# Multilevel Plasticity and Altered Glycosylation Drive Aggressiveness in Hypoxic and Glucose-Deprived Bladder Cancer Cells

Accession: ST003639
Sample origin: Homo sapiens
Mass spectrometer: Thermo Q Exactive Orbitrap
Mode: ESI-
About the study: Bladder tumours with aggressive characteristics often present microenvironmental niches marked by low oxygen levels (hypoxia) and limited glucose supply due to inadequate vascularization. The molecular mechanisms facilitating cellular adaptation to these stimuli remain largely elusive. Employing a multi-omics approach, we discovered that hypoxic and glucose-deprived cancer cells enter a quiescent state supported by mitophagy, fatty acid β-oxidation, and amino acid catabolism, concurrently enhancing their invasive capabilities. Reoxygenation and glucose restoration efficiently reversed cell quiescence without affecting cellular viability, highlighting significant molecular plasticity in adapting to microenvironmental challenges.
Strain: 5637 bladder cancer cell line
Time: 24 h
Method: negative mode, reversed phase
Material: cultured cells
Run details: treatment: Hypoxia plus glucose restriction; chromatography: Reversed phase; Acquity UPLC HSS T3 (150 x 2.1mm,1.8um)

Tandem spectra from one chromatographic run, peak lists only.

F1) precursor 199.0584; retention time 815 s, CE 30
(57.9745,3%)
(61.9872,100%)
(118.1038,2%)
(147.9512,2%)
(165.1962,3%)

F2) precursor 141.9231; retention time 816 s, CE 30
(99.9248,100%)
(100.9249,6%)
(109.9330,10%)
(141.9231,7%)

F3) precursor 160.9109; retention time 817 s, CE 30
(66.0086,30%)
(90.0086,16%)
(115.9198,81%)
(116.9198,12%)
(116.9277,11%)
(117.9180,14%)
(118.0151,43%)
(125.8989,23%)
(134.0461,12%)
(160.9111,100%)

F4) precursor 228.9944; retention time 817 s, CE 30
(61.9869,20%)
(68.9945,34%)
(112.9845,100%)
(126.9276,14%)
(165.1868,27%)
(208.8030,16%)

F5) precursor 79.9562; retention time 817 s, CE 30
(79.9563,100%)

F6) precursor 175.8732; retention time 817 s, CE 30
(79.9563,3%)
(95.9157,100%)
(165.1872,2%)

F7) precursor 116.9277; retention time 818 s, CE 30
(66.0085,20%)
(90.0086,4%)
(99.9248,26%)
(100.9250,3%)
(116.9276,100%)

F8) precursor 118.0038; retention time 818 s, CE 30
(66.0086,100%)
(100.9248,8%)
(118.0039,21%)

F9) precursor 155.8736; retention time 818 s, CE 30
(57.9744,100%)
(66.0086,5%)
(77.0056,17%)
(80.9642,21%)
(85.0032,29%)
(93.0006,5%)
(102.0089,4%)
(108.9898,11%)
(113.9259,5%)
(155.8736,76%)

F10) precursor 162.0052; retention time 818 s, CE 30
(61.9872,15%)
(66.0086,53%)
(115.9199,100%)
(116.9198,6%)
(118.0151,81%)
(118.9917,9%)
(125.8990,7%)

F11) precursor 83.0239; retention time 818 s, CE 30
(61.4689,2%)
(66.9579,6%)
(79.3538,2%)
(83.0239,100%)

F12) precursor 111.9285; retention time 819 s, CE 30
(63.9612,6%)
(68.9946,100%)
(79.9563,10%)
(95.9514,5%)
(111.9289,6%)

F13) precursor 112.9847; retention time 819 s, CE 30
(68.9946,100%)
(95.9513,4%)
(112.9848,3%)

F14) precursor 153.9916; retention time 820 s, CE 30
(65.0199,3%)
(66.0086,7%)
(85.0032,64%)
(87.9993,100%)
(96.9589,5%)
(102.0301,6%)
(103.9943,5%)
(119.8446,3%)
(127.0252,94%)
(153.9917,85%)

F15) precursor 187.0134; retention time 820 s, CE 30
(66.0083,100%)
(72.0035,58%)
(122.8845,60%)
(165.1943,66%)
(187.0155,80%)

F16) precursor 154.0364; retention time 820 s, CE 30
(66.0085,18%)
(68.9944,5%)
(85.0033,79%)
(87.9994,100%)
(91.0765,4%)
(96.9592,7%)
(102.0302,6%)
(127.0255,82%)
(154.0365,8%)

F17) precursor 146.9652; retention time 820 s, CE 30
(57.9745,9%)
(61.9872,100%)

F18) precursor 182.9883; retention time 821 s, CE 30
(68.9946,60%)
(112.9848,100%)

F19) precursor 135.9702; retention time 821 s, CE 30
(65.0133,6%)
(65.9974,3%)
(66.0085,7%)
(80.9641,4%)
(87.9994,5%)
(93.0197,7%)
(109.0512,3%)
(109.9410,100%)
(135.9702,22%)

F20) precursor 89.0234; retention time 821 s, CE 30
(51.1154,5%)
(52.7064,4%)
(55.4584,5%)
(57.4940,4%)
(89.0234,100%)

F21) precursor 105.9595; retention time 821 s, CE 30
(65.0132,6%)
(77.9081,2%)
(105.9595,100%)

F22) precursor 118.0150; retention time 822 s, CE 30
(66.0085,100%)
(100.9249,6%)
(118.0152,70%)

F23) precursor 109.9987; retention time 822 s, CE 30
(66.0086,3%)
(79.8834,2%)
(99.9246,5%)
(109.9987,100%)

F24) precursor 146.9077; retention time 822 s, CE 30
(57.9744,9%)
(61.9871,100%)
(146.9078,5%)

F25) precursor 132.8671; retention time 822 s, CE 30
(68.9945,68%)
(71.0128,2%)
(71.8885,2%)
(77.0131,3%)
(90.0088,3%)
(106.0038,3%)
(112.9846,25%)
(115.9198,45%)
(132.8671,100%)

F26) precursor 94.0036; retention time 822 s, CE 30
(64.0057,14%)
(65.9973,15%)
(66.0085,56%)
(66.0164,12%)
(67.0006,17%)
(79.9562,52%)
(94.0038,100%)

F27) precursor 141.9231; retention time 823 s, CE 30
(99.9248,100%)
(100.9250,7%)
(109.9331,12%)
(141.9230,7%)

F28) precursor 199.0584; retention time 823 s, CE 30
(61.9871,100%)
(118.0042,2%)
(165.2011,3%)
(185.0735,2%)

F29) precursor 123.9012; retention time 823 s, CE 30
(65.9972,6%)
(79.9563,13%)
(94.9799,11%)
(96.0193,28%)
(96.9592,16%)
(106.9801,3%)
(123.9012,100%)

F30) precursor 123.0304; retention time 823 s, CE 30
(65.9973,7%)
(79.9561,19%)
(96.0195,100%)
